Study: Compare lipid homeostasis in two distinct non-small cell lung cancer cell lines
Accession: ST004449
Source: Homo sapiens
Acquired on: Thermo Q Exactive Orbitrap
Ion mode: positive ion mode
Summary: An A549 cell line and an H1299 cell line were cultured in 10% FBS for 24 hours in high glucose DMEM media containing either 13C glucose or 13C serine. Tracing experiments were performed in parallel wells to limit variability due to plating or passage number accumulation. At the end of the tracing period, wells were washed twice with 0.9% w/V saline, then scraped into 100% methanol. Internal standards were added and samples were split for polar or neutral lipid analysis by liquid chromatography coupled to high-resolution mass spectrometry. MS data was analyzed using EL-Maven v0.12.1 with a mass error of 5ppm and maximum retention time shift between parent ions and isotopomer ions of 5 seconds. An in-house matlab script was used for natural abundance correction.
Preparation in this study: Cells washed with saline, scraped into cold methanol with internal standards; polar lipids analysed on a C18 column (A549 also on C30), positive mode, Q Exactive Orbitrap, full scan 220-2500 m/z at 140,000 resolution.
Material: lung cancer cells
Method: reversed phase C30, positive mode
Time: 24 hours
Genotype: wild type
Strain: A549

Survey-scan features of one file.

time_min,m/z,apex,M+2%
17.72,780.6425,3.5e5,-
17.72,646.6306,2.5e5,-
17.72,694.5217,2.5e5,-
17.72,339.3449,2.0e5,-
17.73,820.5848,1.3e6,-
17.73,807.5693,1.1e6,-
17.73,806.5670,1.0e6,-
17.73,710.5523,8.8e5,-
17.73,715.5694,8.5e5,-
17.73,832.5839,6.9e5,-
17.73,762.6999,6.6e5,-
17.73,853.6636,6.2e5,-
17.73,822.5958,5.6e5,-
17.73,371.0538,4.5e5,-
17.73,713.5621,4.5e5,-
17.73,909.5463,4.5e5,-
17.73,684.5408,4.4e5,-
17.73,772.7292,3.3e5,-
17.73,846.6024,3.2e5,-
17.73,782.6476,3.0e5,-
17.73,750.6890,3.0e5,-
17.73,283.2628,2.3e5,-
17.75,659.5995,1.3e6,-
17.75,818.6113,1.2e6,-
17.75,370.2010,1.1e6,-
17.75,895.6479,7.8e5,-
17.75,625.5875,7.4e5,-
17.75,725.6092,6.3e5,-
17.75,704.5545,5.8e5,-
17.75,282.2789,5.6e5,-
17.75,450.2845,4.6e5,-
17.75,420.3188,4.4e5,-
17.75,231.0931,4.2e5,-
17.75,400.3207,3.2e5,-
17.75,531.4085,2.8e5,-
17.75,608.5515,2.3e5,-
17.76,1030.9398,1.3e6,-
17.76,817.6169,1.2e6,-
17.76,1027.9197,8.2e5,-
17.76,825.6427,7.1e5,-
